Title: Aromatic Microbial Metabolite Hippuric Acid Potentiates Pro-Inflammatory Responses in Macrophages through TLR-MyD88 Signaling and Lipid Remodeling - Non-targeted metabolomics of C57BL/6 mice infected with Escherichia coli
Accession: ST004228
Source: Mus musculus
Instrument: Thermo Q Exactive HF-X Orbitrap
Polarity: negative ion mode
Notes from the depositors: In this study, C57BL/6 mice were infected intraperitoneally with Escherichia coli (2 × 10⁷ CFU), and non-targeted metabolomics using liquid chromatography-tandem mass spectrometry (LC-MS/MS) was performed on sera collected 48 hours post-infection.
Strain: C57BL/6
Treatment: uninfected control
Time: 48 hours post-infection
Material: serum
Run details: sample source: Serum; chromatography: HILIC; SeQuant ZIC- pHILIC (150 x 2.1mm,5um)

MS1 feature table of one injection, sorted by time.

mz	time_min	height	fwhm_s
116.9285	12.31	1.6e6	5
94.9906	12.31	9.1e5	6
334.8489	12.31	3.1e5	43
350.9335	12.31	2.1e5	17
275.8820	12.33	1.2e6	62
658.7114	12.33	2.2e5	9
117.9286	12.33	2.0e5	52
196.8949	12.34	4.3e5	64
178.8843	12.34	2.0e5	56
256.8715	12.36	5.0e5	40
276.8804	12.36	3.0e5	35
94.9903	12.38	1.0e6	11
272.8877	12.38	6.4e5	41
276.8860	12.40	2.0e5	54
87.0451	12.44	1.1e6	28
156.9422	12.44	2.2e5	25
138.0196	12.48	3.1e6	27
374.8665	12.50	9.1e5	126
101.0607	12.51	1.6e6	18
174.9754	12.51	2.8e5	35
350.9336	12.51	1.8e5	7
78.9585	12.55	2.2e5	18
637.8319	12.55	2.0e5	10
91.0221	12.57	2.8e6	45
121.0294	12.57	1.9e6	16
96.9697	12.59	1.7e6	5
101.0608	12.59	1.5e6	12
116.9285	12.59	1.4e6	5
78.9590	12.63	2.0e6	23
96.9697	12.66	1.6e6	3
174.9527	12.66	8.8e5	36
352.8594	12.68	2.0e5	32
138.0196	12.70	2.8e6	6
143.1077	12.70	1.9e6	16
116.9285	12.70	1.5e6	16
174.9612	12.70	8.3e5	60
724.8337	12.70	2.7e5	78
350.9337	12.70	2.1e5	17
96.9697	12.74	1.6e6	6
93.0346	12.76	3.5e6	11
350.9082	12.76	1.9e5	41
91.0221	12.78	2.4e6	7
115.0764	12.78	1.7e6	19
87.0451	12.78	1.2e6	12
78.9591	12.80	1.8e6	18
80.9651	12.80	2.3e5	19
131.0825	12.82	3.6e5	14
96.9697	12.83	1.6e6	15
234.9236	12.85	1.8e6	102
549.8486	12.85	1.9e5	42
93.0346	12.87	3.8e6	16
115.0764	12.87	1.7e6	6
196.9386	12.87	1.5e6	96
78.9585	12.87	1.9e5	12
143.1077	12.89	2.2e6	38
171.1391	12.91	9.4e5	221
174.9384	12.91	2.8e5	26
121.0295	12.93	1.8e6	16
114.9331	12.93	1.7e6	10
101.0607	12.93	1.5e6	12
116.9285	12.93	1.2e6	9
179.8827	12.95	2.5e5	10
84.0091	12.97	3.9e6	61
288.9014	12.97	2.6e6	10
157.1233	12.97	2.1e6	42
114.9330	12.97	1.9e6	8
113.9366	12.97	2.8e5	12
290.8973	12.97	2.2e5	10
342.3165	12.98	2.7e5	19
174.9752	13.00	2.7e5	29
100.9856	13.00	2.2e5	31
115.0764	13.02	1.7e6	36
174.9432	13.02	1.9e5	40
157.1234	13.04	2.0e6	7
196.9387	13.04	1.4e6	15
96.9697	13.04	1.4e6	9
196.9762	13.04	1.8e5	7
93.0346	13.06	3.6e6	5
174.9602	13.06	5.9e5	17
572.8130	13.06	2.1e5	123
116.9285	13.10	1.1e6	12
93.0346	13.14	3.7e6	32
91.0221	13.14	2.6e6	5
78.9591	13.14	1.9e6	6
138.0196	13.15	3.0e6	31
434.8332	13.15	2.0e5	21
96.9697	13.17	1.5e6	18
174.9524	13.17	8.4e5	42
254.9818	13.17	7.9e5	10
161.0455	13.17	2.2e5	230
78.9589	13.21	1.5e6	8
196.9387	13.21	1.4e6	10
174.9754	13.21	2.4e5	40
350.9338	13.23	1.9e5	32
86.9747	13.27	2.4e6	10
157.1233	13.29	2.0e6	12
350.9084	13.29	2.0e5	17
281.2488	13.31	1.9e5	5
350.9096	13.31	1.9e5	27
89.0244	13.32	6.8e5	16
121.0294	13.34	1.6e6	5
116.9285	13.34	1.2e6	17
174.9530	13.34	8.7e5	7
84.0091	13.36	3.8e6	18
138.0196	13.36	2.9e6	12
94.9910	13.36	5.5e5	5
80.9652	13.38	2.1e5	63
809.2578	13.40	3.1e6	11
86.9747	13.40	2.5e6	21
810.7614	13.40	4.9e5	11
404.3752	13.40	3.2e5	10
897.2406	13.40	2.3e5	12
269.2479	13.40	2.0e5	10
121.0294	13.42	1.8e6	15
539.1687	13.42	1.0e6	11
404.1244	13.44	4.5e5	10
539.8373	13.44	3.8e5	10
323.0980	13.44	2.8e5	9
269.0806	13.44	2.3e5	11
809.7595	13.46	2.4e6	11
101.0607	13.46	1.4e6	23
87.0451	13.46	1.0e6	11
174.9522	13.46	7.7e5	51
145.0982	13.48	1.7e6	5
73.0294	13.48	7.4e5	28
227.9926	13.48	4.0e5	76
323.2987	13.48	2.5e5	11
84.0091	13.49	3.8e6	7
78.9590	13.49	1.6e6	15
143.1077	13.53	2.0e6	14
138.0196	13.55	3.0e6	41
96.9697	13.55	1.4e6	16
145.0982	13.57	2.6e6	8
385.9462	13.57	1.9e5	54
234.9235	13.59	2.4e6	45
343.0443	13.59	2.4e5	15
84.0091	13.61	3.7e6	17
116.9285	13.61	1.1e6	8
87.0451	13.61	1.1e6	15
252.9341	13.61	8.8e5	221
154.0622	13.61	5.4e5	79
330.9115	13.61	2.6e5	140
78.9590	13.64	1.5e6	9
96.9697	13.64	1.4e6	6
89.0244	13.64	7.2e5	27
143.1077	13.66	2.1e6	29
121.0294	13.70	1.7e6	12
174.9611	13.70	6.7e5	140
116.9285	13.72	1.2e6	11
196.9386	13.76	1.6e6	36
86.9747	13.78	2.2e6	14
94.9903	13.78	6.3e5	9
96.9697	13.80	1.4e6	9
84.0091	13.83	3.7e6	9
173.1044	13.83	6.3e5	5
91.0221	13.85	2.6e6	103
143.1078	13.85	1.9e6	10
78.9590	13.85	1.5e6	10
174.9750	13.85	2.1e5	25
93.0345	13.87	3.5e6	8
87.0451	13.89	1.1e6	15
96.9696	13.91	1.4e6	5
131.0825	13.95	1.2e6	6
73.0294	13.95	6.6e5	17
86.9747	13.98	2.2e6	11
78.9590	13.98	1.5e6	14
156.9442	13.98	4.6e5	8
183.1126	14.00	9.8e5	7
89.0244	14.00	6.1e5	7
131.0825	14.04	1.7e6	11
101.0607	14.04	1.5e6	31
156.0779	14.04	2.0e5	14
80.9651	14.04	1.9e5	10
93.0345	14.06	3.9e6	19
183.1126	14.06	1.1e6	5
143.1077	14.08	2.0e6	8
371.0503	14.08	2.6e5	14
84.0091	14.10	3.8e6	11
121.0294	14.10	1.7e6	19
96.9697	14.10	1.4e6	16
89.0244	14.10	7.3e5	11
525.0327	14.10	6.9e5	16
700.9976	14.10	5.2e5	17
116.9285	14.12	1.4e6	8
157.1233	14.13	2.1e6	12
196.9386	14.13	1.4e6	16
80.9651	14.13	1.9e5	16
121.0294	14.15	1.8e6	6
115.0764	14.23	1.6e6	20
196.9386	14.23	1.5e6	9
78.9590	14.23	1.5e6	14
96.9697	14.23	1.3e6	9
121.0294	14.25	1.7e6	5
87.0451	14.25	1.1e6	33
73.0295	14.25	6.9e5	61
94.9905	14.25	6.2e5	6
174.9625	14.25	2.6e5	75
157.1233	14.27	2.1e6	10
174.9523	14.27	6.9e5	42
143.1077	14.29	1.9e6	9
89.0244	14.29	6.8e5	28
121.0294	14.32	1.7e6	23
550.8310	14.34	6.9e5	92
702.8502	14.34	3.5e5	88
78.9588	14.38	1.3e6	8
96.9600	14.38	4.1e5	88
143.1076	14.44	2.0e6	5
116.9285	14.44	1.5e6	23
140.9611	14.44	6.5e5	16
115.0764	14.46	1.6e6	10
194.9058	14.46	1.1e6	57
174.9378	14.47	2.0e5	23
157.1234	14.57	2.1e6	8
87.0452	14.57	9.8e5	5
176.9608	14.59	9.6e5	7
96.9697	14.63	1.3e6	20
94.9903	14.63	6.3e5	35
534.8710	14.64	2.1e5	90
143.1077	14.66	2.0e6	50
129.0920	14.66	8.8e5	99
86.9747	14.68	2.3e6	29
94.9913	14.68	4.8e5	6
96.9697	14.72	1.3e6	19
171.1391	14.76	9.9e5	68
174.9526	14.76	7.2e5	19
174.9384	14.76	2.2e5	34
138.0196	14.80	2.8e6	19
157.1233	14.80	1.9e6	5
87.0451	14.80	1.0e6	15
174.9753	14.80	2.2e5	22
312.9010	14.81	2.0e5	144
116.9285	14.83	1.4e6	5
121.0294	14.85	1.7e6	10
115.0764	14.85	1.6e6	16
174.9525	14.89	6.4e5	16
196.9387	14.91	1.8e6	26
93.0346	14.95	3.8e6	11
84.0091	14.97	3.5e6	15
121.0295	14.97	1.7e6	17
87.0451	14.97	1.0e6	9
157.1233	14.98	2.1e6	11
116.9285	15.02	1.4e6	11
96.9697	15.04	1.2e6	11
174.9522	15.06	6.4e5	41
174.9758	15.06	1.9e5	32
84.0091	15.10	3.7e6	8
116.9285	15.10	1.3e6	5
726.7954	15.10	1.2e6	88
87.0451	15.10	1.0e6	9
272.9243	15.10	9.1e5	93
76.9700	15.10	3.2e5	35
138.0196	15.12	2.9e6	26
392.8772	15.12	2.4e6	125
86.9747	15.12	2.2e6	17
115.0764	15.14	1.5e6	18
78.9591	15.14	1.4e6	12
80.9652	15.14	2.1e5	94
157.1233	15.15	1.9e6	9
434.8332	15.15	2.3e5	95
93.0346	15.19	3.5e6	15
96.9697	15.19	1.3e6	18
196.9387	15.21	1.8e6	16
84.0091	15.23	3.5e6	5
194.9059	15.27	1.3e6	49
78.9589	15.27	1.2e6	7
87.0451	15.27	9.6e5	11
121.0295	15.29	1.6e6	7
73.0295	15.31	6.6e5	22
174.9385	15.31	2.2e5	16
84.0091	15.34	3.4e6	12
219.1755	15.38	3.9e6	16
143.1077	15.38	1.9e6	9
116.9285	15.38	1.7e6	6
115.0764	15.38	1.6e6	12
87.0451	15.38	1.0e6	23
256.8715	15.38	4.9e5	93
276.8804	15.38	3.1e5	91
174.9637	15.38	2.2e5	18
170.9970	15.40	3.5e5	127
157.1233	15.42	2.0e6	15
275.8820	15.42	1.1e6	93
166.0543	15.44	9.3e5	42
138.0196	15.46	2.9e6	25
234.9359	15.46	6.6e5	260
194.9058	15.48	1.3e6	12
96.9696	15.48	1.2e6	5
101.0608	15.49	1.5e6	61
334.8489	15.49	4.1e5	93
550.8433	15.49	2.2e5	67
212.9127	15.51	2.4e5	100
196.8949	15.53	3.6e5	94
94.9929	15.53	2.9e5	7
174.9752	15.53	1.9e5	30
157.1234	15.55	2.1e6	56
174.9528	15.55	6.7e5	48
174.9376	15.55	1.9e5	15
196.9386	15.57	1.8e6	5
374.8788	15.57	6.9e5	103
121.0294	15.61	1.7e6	7
116.9285	15.61	1.6e6	9
171.1391	15.61	8.6e5	69
272.8877	15.61	5.5e5	94
93.0345	15.63	3.6e6	23
91.0220	15.63	2.5e6	25
143.1077	15.63	2.0e6	22
78.9591	15.63	1.3e6	17
101.0607	15.63	1.3e6	9
86.9747	15.65	2.0e6	25
115.0764	15.65	1.6e6	56
94.9930	15.65	2.6e5	18
196.9386	15.66	3.8e6	6
100.9855	15.66	6.3e5	6
216.9253	15.66	4.3e5	250
724.8334	15.66	2.7e5	40
372.9027	15.68	2.8e6	43
548.8672	15.68	1.9e6	94
96.9697	15.68	1.2e6	28
352.8594	15.68	3.3e5	88
414.8591	15.68	2.7e5	58
394.8729	15.68	2.5e5	96
572.8127	15.68	2.5e5	95
195.9058	15.68	2.3e5	94
234.9236	15.70	2.0e6	93
746.8156	15.70	2.3e5	7
570.8492	15.72	1.1e6	8
174.9532	15.72	4.9e5	9
100.9856	15.74	3.5e6	5
394.8847	15.74	2.1e6	8
592.8315	15.74	7.4e5	6
614.8137	15.74	6.0e5	6
416.8670	15.76	2.0e6	6
438.8489	15.76	1.1e6	7
122.9675	15.76	6.8e5	5
636.7958	15.76	5.2e5	5
427.8580	15.76	3.9e5	6
117.9286	15.76	2.0e5	96
328.8848	15.76	1.9e5	7
537.8226	15.76	1.9e5	7
162.9601	15.78	2.5e6	5
258.9132	15.78	1.9e6	7
460.8311	15.78	7.1e5	7
544.8134	15.78	2.9e5	6
359.8721	15.78	2.4e5	6
500.8235	15.78	2.3e5	7
339.8757	15.78	2.0e5	5
680.7597	15.78	2.0e5	5
478.8413	15.78	1.9e5	7
184.9679	15.80	5.3e5	5
392.8581	15.80	4.4e5	6
291.8993	15.80	4.0e5	5
456.8315	15.80	3.9e5	6
403.8489	15.80	3.7e5	6
414.8402	15.80	3.1e5	6
471.8219	15.80	2.6e5	6
566.7956	15.80	2.4e5	8
377.8674	15.80	1.9e5	6
166.9574	15.82	2.1e6	5
116.9285	15.82	2.0e6	11
194.9059	15.82	1.8e6	22
80.0118	15.82	9.6e5	5
399.8492	15.82	8.9e5	7
346.8670	15.82	8.5e5	7
388.8583	15.82	7.0e5	7
335.8761	15.82	5.5e5	7
531.7956	15.82	4.2e5	6
467.8222	15.82	4.1e5	7
366.8633	15.82	4.1e5	6
584.7781	15.82	3.4e5	6
478.8132	15.82	3.2e5	6
520.8047	15.82	2.8e5	6
588.7777	15.82	2.0e5	3
87.0452	15.84	9.8e5	46
452.8316	15.84	9.0e5	7
472.8277	15.84	8.8e5	7
419.8456	15.84	7.8e5	7
525.8101	15.84	7.4e5	6
505.8136	15.84	7.3e5	6
600.7879	15.84	3.1e5	7
637.7602	15.84	2.2e5	5
604.7744	15.84	2.2e5	6
690.7425	15.84	2.2e5	5
172.9580	15.84	2.1e5	18
143.1077	15.85	1.9e6	30
558.7964	15.85	8.6e5	8
664.7609	15.85	6.4e5	7
611.7786	15.85	5.5e5	7
631.7749	15.85	4.5e5	7
717.7438	15.85	3.4e5	6
578.7929	15.85	2.7e5	6
684.7569	15.85	2.1e5	9
86.9747	15.87	2.1e6	7
145.9834	15.87	1.2e6	5
552.8109	15.87	8.6e5	26
605.7931	15.87	7.8e5	8
711.7581	15.87	5.6e5	10
612.1179	15.87	2.9e5	5
770.7264	15.87	2.8e5	6
647.4401	15.87	2.1e5	9
660.7708	15.87	2.1e5	6
788.7267	15.87	2.0e5	8
